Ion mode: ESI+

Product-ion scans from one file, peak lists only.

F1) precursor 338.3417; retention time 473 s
strong (>30%): 338.342
medium (5-30%): 321.315

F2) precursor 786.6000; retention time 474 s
strong (>30%): 786.600

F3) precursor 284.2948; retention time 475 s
strong (>30%): 284.295
weak (<5%): 88.076

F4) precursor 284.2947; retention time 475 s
strong (>30%): 284.295
weak (<5%): 88.076

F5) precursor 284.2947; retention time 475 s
strong (>30%): 284.295
weak (<5%): 88.076

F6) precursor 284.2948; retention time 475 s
strong (>30%): 284.295
medium (5-30%): 57.070 88.076

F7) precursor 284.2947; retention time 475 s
strong (>30%): 284.295

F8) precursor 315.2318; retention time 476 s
strong (>30%): 315.232
medium (5-30%): 69.070

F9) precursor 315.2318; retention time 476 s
strong (>30%): 315.232

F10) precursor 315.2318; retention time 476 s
strong (>30%): 315.232
medium (5-30%): 69.070

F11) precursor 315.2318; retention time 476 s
strong (>30%): 315.232
medium (5-30%): 69.070

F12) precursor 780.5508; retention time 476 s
strong (>30%): 780.551

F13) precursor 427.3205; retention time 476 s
strong (>30%): 427.320

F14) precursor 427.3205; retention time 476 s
strong (>30%): 427.321
medium (5-30%): 69.070

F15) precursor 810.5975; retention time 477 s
strong (>30%): 810.598 751.524 86.096
medium (5-30%): 627.532 146.982

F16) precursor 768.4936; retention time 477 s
strong (>30%): 709.419 768.496

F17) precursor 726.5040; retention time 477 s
strong (>30%): 726.504

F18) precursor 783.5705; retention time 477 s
strong (>30%): 783.570 724.497

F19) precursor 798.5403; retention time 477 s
strong (>30%): 798.540
medium (5-30%): 739.467

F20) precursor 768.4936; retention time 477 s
strong (>30%): 709.418 768.500 86.096

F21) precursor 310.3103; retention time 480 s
strong (>30%): 310.310

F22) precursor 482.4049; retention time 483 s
strong (>30%): 482.405

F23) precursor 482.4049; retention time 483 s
strong (>30%): 465.379 57.070

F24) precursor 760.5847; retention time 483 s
strong (>30%): 760.585

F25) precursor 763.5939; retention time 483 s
strong (>30%): 763.597 184.073 578.522
medium (5-30%): 185.077 186.078 86.096 577.519
weak (<5%): 125.000 579.526

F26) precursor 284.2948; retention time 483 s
strong (>30%): 284.295

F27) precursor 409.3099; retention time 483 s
strong (>30%): 409.310

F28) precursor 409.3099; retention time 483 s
strong (>30%): 409.307 69.070

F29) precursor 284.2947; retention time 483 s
strong (>30%): 284.295

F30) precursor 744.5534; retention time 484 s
strong (>30%): 603.535 744.554

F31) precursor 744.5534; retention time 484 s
strong (>30%): 603.534 744.553

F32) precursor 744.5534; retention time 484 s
strong (>30%): 603.535 744.554

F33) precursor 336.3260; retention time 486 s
strong (>30%): 336.326

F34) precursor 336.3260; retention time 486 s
strong (>30%): 336.326 319.300

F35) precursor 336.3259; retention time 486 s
strong (>30%): 69.070 81.070

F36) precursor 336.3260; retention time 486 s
strong (>30%): 336.326 319.299

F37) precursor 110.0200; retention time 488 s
strong (>30%): 87.004 110.020 77.999
medium (5-30%): 42.034 99.013 90.008 68.993

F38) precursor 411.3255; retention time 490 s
strong (>30%): 411.326

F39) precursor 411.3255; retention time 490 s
strong (>30%): 411.326
medium (5-30%): 69.070

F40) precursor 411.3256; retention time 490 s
strong (>30%): 411.326
medium (5-30%): 69.070

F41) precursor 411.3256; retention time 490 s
strong (>30%): 411.326
medium (5-30%): 69.070

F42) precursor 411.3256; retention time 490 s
strong (>30%): 411.326 69.070

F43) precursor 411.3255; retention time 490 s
strong (>30%): 411.326
medium (5-30%): 69.070

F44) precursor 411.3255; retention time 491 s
strong (>30%): 411.326 69.070

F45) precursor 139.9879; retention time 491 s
strong (>30%): 139.988 116.972

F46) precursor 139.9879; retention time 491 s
strong (>30%): 139.988 116.972

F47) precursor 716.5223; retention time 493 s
strong (>30%): 716.522

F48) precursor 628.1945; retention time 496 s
strong (>30%): 628.195

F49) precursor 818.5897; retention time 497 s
strong (>30%): 818.590

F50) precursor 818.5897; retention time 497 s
strong (>30%): 184.073 818.589

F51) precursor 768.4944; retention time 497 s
strong (>30%): 752.519 753.523
medium (5-30%): 768.494

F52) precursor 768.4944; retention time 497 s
strong (>30%): 768.495 709.421
medium (5-30%): 162.956

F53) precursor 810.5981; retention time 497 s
strong (>30%): 810.598

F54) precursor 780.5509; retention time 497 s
strong (>30%): 780.551

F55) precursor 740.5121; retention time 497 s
strong (>30%): 740.512

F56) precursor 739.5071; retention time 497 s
strong (>30%): 738.504 739.507

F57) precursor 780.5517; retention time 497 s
strong (>30%): 780.549 721.478

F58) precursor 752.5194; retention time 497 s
strong (>30%): 752.519

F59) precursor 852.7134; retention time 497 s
strong (>30%): 851.709 852.713

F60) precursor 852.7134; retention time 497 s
strong (>30%): 852.714
weak (<5%): 94.747 549.488

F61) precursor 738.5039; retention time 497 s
strong (>30%): 738.504 164.008

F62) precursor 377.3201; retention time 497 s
strong (>30%): 377.320

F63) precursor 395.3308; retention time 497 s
strong (>30%): 69.070
medium (5-30%): 395.331

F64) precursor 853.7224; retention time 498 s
strong (>30%): 853.723
weak (<5%): 94.859

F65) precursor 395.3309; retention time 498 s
strong (>30%): 395.331 69.070

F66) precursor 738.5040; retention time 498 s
strong (>30%): 738.504

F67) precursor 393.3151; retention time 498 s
strong (>30%): 69.070 393.315

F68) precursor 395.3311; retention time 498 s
strong (>30%): 69.070 395.331

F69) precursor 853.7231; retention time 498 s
strong (>30%): 853.723

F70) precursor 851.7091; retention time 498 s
strong (>30%): 851.711

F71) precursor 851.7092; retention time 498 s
strong (>30%): 851.709

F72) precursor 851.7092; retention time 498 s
strong (>30%): 851.709
medium (5-30%): 94.635

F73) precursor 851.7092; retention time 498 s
strong (>30%): 851.709
medium (5-30%): 94.635

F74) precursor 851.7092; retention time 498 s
strong (>30%): 851.710
medium (5-30%): 94.635

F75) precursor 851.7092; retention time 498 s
strong (>30%): 851.709
medium (5-30%): 94.635

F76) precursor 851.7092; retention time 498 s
strong (>30%): 851.709

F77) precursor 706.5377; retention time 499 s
strong (>30%): 706.538

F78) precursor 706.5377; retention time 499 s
strong (>30%): 184.073 706.538

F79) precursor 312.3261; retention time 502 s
strong (>30%): 312.326

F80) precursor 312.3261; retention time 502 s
strong (>30%): 312.326
medium (5-30%): 88.076 57.070

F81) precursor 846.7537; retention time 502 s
strong (>30%): 846.754

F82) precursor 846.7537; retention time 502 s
strong (>30%): 575.503 846.760 547.472
medium (5-30%): 184.073 576.507

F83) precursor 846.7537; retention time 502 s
strong (>30%): 575.503 846.761 547.472
medium (5-30%): 184.073

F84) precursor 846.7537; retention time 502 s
strong (>30%): 575.503 846.761 547.472

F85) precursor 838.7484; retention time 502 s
strong (>30%): 838.749

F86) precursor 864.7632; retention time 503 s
strong (>30%): 575.503 547.472
medium (5-30%): 780.551

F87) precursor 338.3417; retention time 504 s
strong (>30%): 338.342
medium (5-30%): 321.315

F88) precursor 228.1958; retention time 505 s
strong (>30%): 228.196 95.086

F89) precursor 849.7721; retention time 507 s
strong (>30%): 849.774 578.522 576.507 577.516
medium (5-30%): 550.490

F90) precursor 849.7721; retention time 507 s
strong (>30%): 849.775 578.522 576.507 577.516 550.491

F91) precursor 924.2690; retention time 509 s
strong (>30%): 924.269

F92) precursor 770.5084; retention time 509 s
strong (>30%): 770.509

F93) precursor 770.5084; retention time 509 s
strong (>30%): 770.509
medium (5-30%): 711.436

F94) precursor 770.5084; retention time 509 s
strong (>30%): 770.509
medium (5-30%): 711.435

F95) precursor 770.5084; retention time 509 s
strong (>30%): 770.509
medium (5-30%): 711.436

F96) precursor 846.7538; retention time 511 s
strong (>30%): 846.754

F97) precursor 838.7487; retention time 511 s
strong (>30%): 838.749

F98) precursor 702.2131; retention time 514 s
strong (>30%): 702.213

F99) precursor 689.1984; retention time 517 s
strong (>30%): 684.203 685.204 686.202
medium (5-30%): 687.201
weak (<5%): 689.198

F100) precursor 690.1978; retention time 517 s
strong (>30%): 690.188 549.488
medium (5-30%): 433.085 73.047

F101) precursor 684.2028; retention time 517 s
strong (>30%): 684.202 429.089

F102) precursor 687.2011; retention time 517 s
strong (>30%): 684.203 685.204
medium (5-30%): 687.201

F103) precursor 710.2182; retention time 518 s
strong (>30%): 710.218

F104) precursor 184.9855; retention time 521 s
strong (>30%): 161.970 184.986

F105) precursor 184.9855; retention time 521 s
strong (>30%): 184.986 161.970

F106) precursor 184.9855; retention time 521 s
strong (>30%): 184.986 161.970

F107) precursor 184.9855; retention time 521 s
strong (>30%): 184.986 161.970

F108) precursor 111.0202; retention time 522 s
strong (>30%): 111.020 99.512 88.004
medium (5-30%): 90.507 97.009

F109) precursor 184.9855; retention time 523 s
strong (>30%): 184.986 161.970

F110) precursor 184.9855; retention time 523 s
strong (>30%): 184.986 161.970

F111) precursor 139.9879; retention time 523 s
strong (>30%): 139.988 116.972

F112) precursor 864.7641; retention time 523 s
strong (>30%): 864.764

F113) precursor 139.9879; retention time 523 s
strong (>30%): 139.988

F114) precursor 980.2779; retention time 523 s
strong (>30%): 299.062 149.045 429.089 225.043 355.070 221.084 167.056 281.051 285.010 359.028

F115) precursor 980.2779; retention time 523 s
strong (>30%): 299.062 149.045 429.089 225.043 355.070 221.084 281.051 239.095 167.056 285.010

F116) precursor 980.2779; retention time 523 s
strong (>30%): 299.062 149.045 355.070 225.043 429.089 281.051 221.085 167.055 239.095 503.107

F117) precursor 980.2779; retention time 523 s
strong (>30%): 299.062 149.045 429.089 355.070 225.043 221.084 281.051 359.029 167.056 503.107

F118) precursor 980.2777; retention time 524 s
strong (>30%): 299.062 149.045 225.043 355.070 429.089 221.085 167.056 281.052 239.095 503.107
